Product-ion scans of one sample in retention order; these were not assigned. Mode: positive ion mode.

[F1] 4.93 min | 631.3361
++++ >50%:
159.090, 237.134
+++ 20-50%:
129.101, 166.060, 186.124, 209.137, 220.106, 350.217, 416.260, 451.263
++ 5-20%:
110.071, 130.064, 187.076, 201.122, 214.119, 232.140, 238.134, 244.093, 245.075, 251.150, 345.222, 356.141

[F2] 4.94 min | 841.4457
++++ >50%:
129.102, 237.133
+++ 20-50%:
110.071, 120.079, 141.103, 143.118, 155.080, 166.060, 173.127, 186.123, 199.106, 213.084, 220.108, 229.114, 231.099, 240.132, 243.137, 245.075, 251.154, 350.219, 373.203, 451.264

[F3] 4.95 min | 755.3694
++++ >50%:
120.080, 129.101, 136.073, 616.371
+++ 20-50%:
110.071, 159.091, 175.120, 185.126, 186.120, 197.129, 199.102, 201.122, 207.114, 208.105, 229.120, 254.150, 306.142, 316.143, 428.206, 437.656, 494.704, 529.724

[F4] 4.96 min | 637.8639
++++ >50%:
129.101, 199.180, 213.088, 344.177, 602.024
+++ 20-50%:
120.080, 127.089, 130.085, 136.073, 155.080, 159.090, 187.065, 200.142, 201.119, 205.096, 207.115, 221.127, 227.175, 228.173, 229.122, 282.143, 359.163

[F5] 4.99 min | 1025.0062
++++ >50%:
175.119, 359.238, 446.269, 544.197, 625.170, 659.227, 772.309, 787.440, 826.318, 843.345, 858.477, 859.486, 1006.542, 1025.005
+++ 20-50%:
230.074, 288.201, 355.157, 358.135, 456.130, 527.172, 616.370, 641.222

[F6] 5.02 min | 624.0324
++++ >50%:
622.029
++ 5-20%:
540.005
+ <5%:
393.969, 455.986, 475.992, 477.989, 558.016, 624.033

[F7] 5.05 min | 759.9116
++++ >50%:
120.081, 129.101, 136.075
+++ 20-50%:
110.073, 126.053, 129.120, 143.115, 167.079, 173.128, 175.115, 181.094, 183.146, 186.085, 187.144, 199.069, 201.122, 213.089, 229.117, 329.180, 362.175, 397.205, 435.248

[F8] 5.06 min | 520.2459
++++ >50%:
110.070, 136.075, 235.117, 237.123
+++ 20-50%:
120.081, 166.061, 192.101, 193.098, 238.126, 382.188
++ 5-20%:
129.102, 137.078, 177.107, 192.124, 207.124, 217.131, 236.121, 257.137, 263.099, 265.117, 283.145, 285.136

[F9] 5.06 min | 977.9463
++++ >50%:
148.059, 201.120, 243.105, 279.102, 446.706, 447.717, 557.229, 557.720, 615.762, 802.287, 892.408
+++ 20-50%:
102.053, 129.103, 185.168, 225.096, 263.140, 298.140, 543.731, 614.312, 616.264, 616.296, 803.297

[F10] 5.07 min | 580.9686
++++ >50%:
120.080, 129.102, 173.092, 201.087, 201.122
+++ 20-50%:
110.074, 132.079, 139.085, 155.081, 158.091, 189.088, 202.090, 215.139, 248.159, 269.123, 272.123, 335.684, 349.201, 354.171, 396.229, 446.261, 453.235

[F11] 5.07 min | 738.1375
++++ >50%:
129.102, 203.138, 237.133
+++ 20-50%:
110.070, 132.101, 159.090, 166.060, 209.139, 220.107, 244.092, 350.217, 451.263
++ 5-20%:
102.053, 115.048, 155.079, 173.090, 186.125, 187.072, 214.118, 238.134, 245.075, 315.128

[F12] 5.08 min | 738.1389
++++ >50%:
132.102, 203.138, 237.133, 350.217
+++ 20-50%:
102.055, 110.070, 129.102, 136.075, 159.091, 166.061, 186.122, 187.070, 220.108, 244.091, 351.219, 451.263
++ 5-20%:
185.126, 201.085, 209.140, 213.084, 258.107, 428.213

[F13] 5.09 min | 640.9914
++++ >50%:
120.080, 129.102, 201.123, 602.024
+++ 20-50%:
110.071, 130.104, 132.102, 159.092, 166.061, 171.072, 175.119, 199.105, 213.085, 215.099, 217.081, 226.117, 226.153, 234.130, 297.165, 385.206, 439.226, 562.283

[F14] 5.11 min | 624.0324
++++ >50%:
622.029
++ 5-20%:
477.989, 540.004
+ <5%:
393.969, 413.975, 415.971, 455.986, 475.992, 558.015, 624.031

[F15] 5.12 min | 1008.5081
++++ >50%:
346.105, 459.190
+++ 20-50%:
120.080, 129.101, 143.118, 186.119, 286.141, 289.087, 729.384, 1008.499
++ 5-20%:
146.064, 159.088, 171.073, 185.097, 201.120, 207.110, 226.117, 240.094, 254.143, 341.175, 343.163, 617.320

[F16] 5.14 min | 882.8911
++++ >50%:
388.098, 501.181, 572.219, 643.255
+++ 20-50%:
158.044, 231.060, 273.070, 473.185, 573.221, 644.258, 756.340, 811.303
++ 5-20%:
250.122, 256.164, 370.086, 389.101, 438.181, 502.185, 582.235, 696.276, 757.343, 855.409

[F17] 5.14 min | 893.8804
++++ >50%:
388.097, 893.882
+++ 20-50%:
129.102, 158.043, 231.061, 250.120, 273.070, 473.186, 501.180, 502.190, 572.219, 643.250
++ 5-20%:
110.071, 120.080, 147.113, 389.105, 438.183, 474.195, 525.206, 644.254, 756.345, 833.286

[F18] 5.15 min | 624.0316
++++ >50%:
622.029
++ 5-20%:
540.005
+ <5%:
393.969, 415.971, 455.987, 475.993, 477.988, 558.014

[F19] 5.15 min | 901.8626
++++ >50%:
901.859
+++ 20-50%:
129.103, 136.072, 143.077, 157.098, 169.134, 171.112, 173.129, 201.124, 213.081, 231.058, 254.149, 329.153, 340.158, 353.155, 438.183, 501.184, 643.253, 765.819, 838.325, 892.856, 893.357

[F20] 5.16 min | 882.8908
++++ >50%:
388.097, 501.181, 572.218, 643.254
+++ 20-50%:
158.044, 231.061, 273.071, 473.186, 502.183, 573.221, 756.335, 811.302
++ 5-20%:
203.065, 250.121, 370.089, 389.102, 438.181, 455.175, 474.192, 582.233, 644.258, 696.278

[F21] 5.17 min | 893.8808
++++ >50%:
388.095, 893.882
+++ 20-50%:
110.093, 120.081, 129.102, 130.063, 136.076, 159.090, 171.112, 185.092, 203.066, 231.062, 250.121, 273.074, 286.156, 326.170, 381.154, 473.183, 501.177, 572.220, 643.257, 718.686

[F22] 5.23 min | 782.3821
++++ >50%:
129.103
+++ 20-50%:
102.055, 110.072, 120.082, 136.077, 149.074, 187.146, 189.089, 201.127, 215.141, 217.083, 243.137
++ 5-20%:
141.106, 155.083, 173.092, 181.062, 185.095, 186.127, 197.130, 203.066, 229.125, 300.123

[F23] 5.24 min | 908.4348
++++ >50%:
388.110, 501.197, 572.235
+++ 20-50%:
158.048, 231.068, 256.171, 273.079, 343.218, 458.248, 473.201, 502.198, 573.240, 643.273
++ 5-20%:
129.106, 185.134, 185.170, 203.071, 389.112, 630.302, 644.276, 756.361, 884.892

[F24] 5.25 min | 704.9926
++++ >50%:
129.106, 260.113
+++ 20-50%:
110.074, 136.080, 149.078, 187.149, 215.145, 373.200
++ 5-20%:
102.058, 104.056, 120.084, 175.123, 186.129, 201.128, 203.072, 214.161, 240.142, 300.127, 304.122, 604.402, 668.925, 669.428

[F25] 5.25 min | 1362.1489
++++ >50%:
343.218, 572.233, 1362.154
+++ 20-50%:
388.108, 458.248, 473.198, 501.197, 643.273, 644.279, 756.358
++ 5-20%:
256.172, 272.180, 273.076, 344.221, 502.200, 573.237, 701.337, 757.370, 855.438, 934.445, 976.467, 1112.043

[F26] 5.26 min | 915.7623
++++ >50%:
129.106, 169.099, 217.142, 273.076, 343.219, 388.109, 501.197, 572.238, 915.764
+++ 20-50%:
136.083, 172.121, 175.123, 199.113, 201.127, 231.068, 245.139, 325.188, 326.190, 330.168, 458.250, 756.357, 905.434

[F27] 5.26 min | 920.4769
++++ >50%:
129.107, 217.143
+++ 20-50%:
110.076, 136.078, 169.102, 172.120, 201.127, 212.108, 217.086, 226.125, 227.107, 230.121, 244.140, 273.077, 297.204, 388.105, 619.296
++ 5-20%:
173.131, 228.139, 313.162, 343.222, 732.381

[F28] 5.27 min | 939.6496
++++ >50%:
129.105, 260.112
+++ 20-50%:
104.055, 149.078, 187.149, 215.144, 261.115, 300.127, 373.198
++ 5-20%:
136.078, 201.127, 229.123, 243.138, 261.165, 344.189, 520.270, 668.920, 669.423, 732.967, 733.471, 797.003, 797.501

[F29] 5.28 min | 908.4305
++++ >50%:
129.104, 388.106, 501.195, 572.230
+++ 20-50%:
136.080, 201.129, 231.068, 256.169, 273.079, 343.217, 458.243, 473.198, 643.274, 644.277, 756.358
++ 5-20%:
120.082, 129.068, 159.051, 185.132, 240.104, 389.110, 573.239

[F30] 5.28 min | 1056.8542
++++ >50%:
260.112
+++ 20-50%:
129.105, 149.078, 187.149, 215.144, 243.085, 243.139, 373.199
++ 5-20%:
102.056, 104.056, 120.084, 186.127, 201.127, 219.157, 261.117, 300.128, 344.189, 401.176, 501.313, 643.311, 665.896, 1017.594

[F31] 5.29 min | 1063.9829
++++ >50%:
102.057, 129.106, 430.156, 543.243, 614.282
+++ 20-50%:
110.074, 149.076, 172.063, 187.148, 201.125, 228.141, 241.087, 260.113, 544.247, 615.287, 641.875, 685.320, 685.368, 686.331, 728.486, 844.153, 1063.982

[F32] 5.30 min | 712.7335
++++ >50%:
120.083, 129.106
+++ 20-50%:
136.079, 159.096, 240.104, 258.114
++ 5-20%:
102.058, 110.074, 155.085, 173.132, 183.081, 186.129, 187.149, 201.128, 233.170, 235.113, 240.140, 249.128, 260.111, 300.126, 357.186, 358.161

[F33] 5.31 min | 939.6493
++++ >50%:
187.149, 260.112
+++ 20-50%:
104.055, 129.105, 149.078, 186.127, 201.127, 215.144, 243.140, 344.190, 373.197
++ 5-20%:
110.074, 136.077, 175.123, 243.085, 261.114, 300.125, 383.165, 401.176, 668.916, 797.008, 797.504

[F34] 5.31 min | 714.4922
++++ >50%:
120.083, 129.105
+++ 20-50%:
136.079, 240.104
++ 5-20%:
102.058, 104.055, 110.074, 130.108, 159.096, 173.132, 186.129, 187.148, 195.091, 201.090, 201.128, 226.123, 233.170, 240.140, 258.116, 260.112, 300.126, 358.162

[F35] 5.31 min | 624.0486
++++ >50%:
622.046
++ 5-20%:
540.020
+ <5%:
393.981, 413.986, 455.998, 476.005, 478.000, 558.030, 624.049

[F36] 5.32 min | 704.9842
++++ >50%:
129.104, 260.111
+++ 20-50%:
110.073, 136.078, 149.077, 186.127, 187.147, 215.142
++ 5-20%:
102.057, 104.054, 120.083, 169.136, 175.123, 185.094, 197.132, 201.126, 240.137, 243.083, 300.125, 373.194, 401.175, 669.421

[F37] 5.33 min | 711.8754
++++ >50%:
120.083, 129.104
+++ 20-50%:
136.078, 159.093
++ 5-20%:
102.056, 104.054, 110.073, 130.067, 173.094, 173.131, 186.127, 201.126, 226.123, 233.168, 235.113, 240.102, 240.138, 258.113, 260.110, 300.125, 301.132, 358.157

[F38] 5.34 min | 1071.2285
++++ >50%:
260.110, 373.196
+++ 20-50%:
104.056, 129.104, 149.076, 187.147, 215.140, 242.153, 243.136, 244.129, 344.187, 401.171, 619.340, 675.412
++ 5-20%:
110.074, 120.081, 136.075, 261.161, 629.396, 694.430, 725.937, 1017.577

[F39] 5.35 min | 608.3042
++++ >50%:
110.071, 129.102, 156.077
+++ 20-50%:
173.128, 213.085, 232.113, 267.109, 328.123, 457.169, 467.226, 596.271, 597.266
++ 5-20%:
166.059, 183.111, 201.123, 231.098, 239.112, 244.095, 271.102, 362.182, 439.155, 608.301

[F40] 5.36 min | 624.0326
++++ >50%:
622.030
++ 5-20%:
540.005
+ <5%:
393.970, 455.986, 475.992, 477.989, 558.014, 624.032

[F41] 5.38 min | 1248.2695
++++ >50%:
131.117, 242.149
+++ 20-50%:
225.122
++ 5-20%:
101.072, 120.079, 129.101, 136.074, 200.102, 200.138, 201.086, 207.110, 208.097, 214.152, 243.154, 258.109, 313.185, 339.200, 431.139, 442.224, 672.283, 1246.279, 1248.270

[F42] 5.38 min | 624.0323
++++ >50%:
622.030
++ 5-20%:
540.005
+ <5%:
393.970, 455.987, 475.993, 477.989, 558.016, 624.033

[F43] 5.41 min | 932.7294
++++ >50%:
129.102, 173.128, 593.317
+++ 20-50%:
110.071, 120.081, 136.074, 143.118, 201.122, 358.172, 414.235, 593.820, 594.318
++ 5-20%:
155.080, 227.067, 230.150, 284.124, 465.127, 513.301, 584.313, 691.375, 715.380, 828.460

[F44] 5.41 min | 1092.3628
++++ >50%:
120.080, 225.122, 242.149
+++ 20-50%:
129.102, 131.119, 136.075, 201.086, 207.111, 339.200
++ 5-20%:
101.073, 121.082, 155.082, 173.091, 183.147, 208.094, 214.153, 219.107, 235.108, 313.187, 316.113, 342.096, 431.142

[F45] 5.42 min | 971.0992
++++ >50%:
120.080, 242.150
+++ 20-50%:
129.102, 131.118, 136.076, 207.112, 235.108, 263.101, 334.138, 622.023
++ 5-20%:
102.054, 159.114, 171.110, 173.090, 201.087, 219.107, 225.119, 226.154, 283.139, 339.204, 359.114, 772.348

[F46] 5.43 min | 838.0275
++++ >50%:
129.102, 136.075
+++ 20-50%:
159.090, 169.132
++ 5-20%:
110.071, 119.048, 130.064, 155.081, 173.127, 185.163, 186.123, 187.142, 197.127, 201.122, 213.159, 217.080, 226.153, 245.075, 251.101, 258.106, 291.164, 312.154

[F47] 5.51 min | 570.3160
++++ >50%:
175.118
+++ 20-50%:
114.055, 129.101, 157.109, 183.150, 186.087, 211.136, 380.721, 437.217
++ 5-20%:
112.085, 115.084, 136.073, 169.059, 171.073, 176.119, 184.152, 268.172, 324.176, 359.210, 373.127, 461.761, 545.364

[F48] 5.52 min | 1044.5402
++++ >50%:
129.102, 136.076
+++ 20-50%:
110.071, 120.082, 129.069, 159.089, 160.091, 169.103, 169.135, 197.123, 198.095, 212.105, 226.150, 242.145, 312.154, 314.144, 356.155, 512.266, 736.333, 754.395, 819.930, 827.948

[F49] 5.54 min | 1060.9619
++++ >50%:
120.081, 129.100, 207.111, 235.106, 263.102, 334.142, 358.136
+++ 20-50%:
110.070, 129.065, 136.076, 143.116, 169.132, 171.113, 173.127, 219.110, 230.078, 244.093, 374.136, 414.232, 473.161, 593.316, 593.822

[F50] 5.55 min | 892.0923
++++ >50%:
129.101, 136.074, 175.119, 226.089, 230.075, 243.106, 244.091, 358.133, 473.161, 603.331, 731.266, 877.935, 878.442, 878.946, 879.431
+++ 20-50%:
120.079, 169.094, 196.076, 334.135, 359.121, 375.163, 603.829

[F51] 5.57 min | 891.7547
++++ >50%:
120.081, 129.101, 136.074, 230.077, 244.091, 358.137, 603.328, 877.936, 878.440
+++ 20-50%:
110.071, 155.081, 207.114, 213.084, 219.117, 227.067, 229.117, 243.104, 297.159, 452.142, 604.334, 878.931, 891.750

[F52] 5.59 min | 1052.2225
++++ >50%:
129.102, 136.075, 235.102, 1052.227
+++ 20-50%:
102.055, 130.102, 133.061, 155.078, 172.116, 173.129, 187.142, 189.085, 204.090, 216.144, 240.142, 243.139, 251.100, 471.248, 594.318, 622.040, 772.386, 1047.964

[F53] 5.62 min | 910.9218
++++ >50%:
430.145, 543.227, 614.265
+++ 20-50%:
172.059, 259.092, 301.102, 685.300, 811.305
++ 5-20%:
102.055, 129.102, 136.075, 241.082, 256.164, 431.148, 438.180, 525.216, 544.229, 582.235, 615.270, 686.306, 798.387, 897.449

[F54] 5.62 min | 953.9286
++++ >50%:
120.080, 129.101, 136.076, 187.140, 189.088, 217.082
+++ 20-50%:
147.114, 173.127, 187.067, 201.088, 240.099, 250.113, 316.113, 375.157, 387.149, 474.180, 500.259, 514.175, 553.815, 603.221, 690.255, 916.413

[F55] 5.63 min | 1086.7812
++++ >50%:
217.081, 288.117
+++ 20-50%:
189.086, 374.215, 417.157, 532.185, 573.307, 603.222, 672.379, 785.338
++ 5-20%:
171.110, 173.092, 173.128, 175.119, 201.087, 274.104, 502.270, 574.316, 604.213, 887.464, 1016.522, 1017.497

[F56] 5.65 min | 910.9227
++++ >50%:
430.144, 543.229
+++ 20-50%:
136.075, 172.061, 259.091, 301.103, 614.264, 685.301
++ 5-20%:
102.054, 129.102, 159.092, 185.129, 241.083, 250.121, 431.148, 438.178, 515.231, 544.233, 615.269, 798.384, 811.304, 897.448

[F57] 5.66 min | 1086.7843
++++ >50%:
216.099, 217.083, 288.116
+++ 20-50%:
129.068, 129.102, 136.073, 157.100, 189.085, 205.092, 227.067, 243.105, 285.122, 296.165, 417.159, 470.227, 535.255, 573.312, 603.219, 628.339, 887.473, 906.449, 1036.563

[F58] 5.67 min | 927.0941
++++ >50%:
259.092, 301.102, 430.144, 614.260
+++ 20-50%:
129.104, 172.060, 256.168, 343.208, 355.232, 431.145, 543.229, 544.229, 615.269, 685.301
++ 5-20%:
120.080, 136.077, 144.063, 231.094, 240.133, 272.168, 302.109, 458.238

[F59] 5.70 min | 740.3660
++++ >50%:
102.053, 110.071, 120.080, 129.101, 136.075, 258.106, 446.259
+++ 20-50%:
129.066, 130.086, 147.110, 185.093, 187.071, 199.105, 230.112, 247.107, 248.160
++ 5-20%:
101.069, 130.066, 189.085, 200.107, 230.148, 238.115

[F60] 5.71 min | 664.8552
++++ >50%:
622.027
+++ 20-50%:
129.103
++ 5-20%:
110.069, 120.078, 141.100, 159.091, 167.084, 169.097, 169.133, 173.091, 197.126, 214.084, 231.124, 240.170, 243.135, 249.125, 268.164, 310.177, 328.114, 442.206, 481.268, 623.024

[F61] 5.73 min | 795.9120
++++ >50%:
120.079, 129.102, 256.127
+++ 20-50%:
110.071, 157.060, 173.128, 175.073, 201.123, 228.132, 235.104, 243.129, 332.120, 440.253, 483.769, 590.818, 591.319, 791.412
++ 5-20%:
226.150, 240.130, 300.157, 350.128, 691.355

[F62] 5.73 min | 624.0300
++++ >50%:
622.029
++ 5-20%:
540.005
+ <5%:
393.969, 455.986, 475.992, 477.988, 558.015

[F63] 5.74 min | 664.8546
++++ >50%:
129.101, 622.024
+++ 20-50%:
120.081, 136.074
++ 5-20%:
130.103, 155.077, 169.095, 185.088, 186.091, 187.110, 197.128, 213.087, 232.126, 256.163, 268.165, 284.199, 328.110, 363.169, 442.195, 545.289, 570.288, 602.276

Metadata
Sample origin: Homo sapiens
MS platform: maXis
Method: aqueous extract, maXis
Material: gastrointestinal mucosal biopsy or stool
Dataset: Human dataset
MassIVE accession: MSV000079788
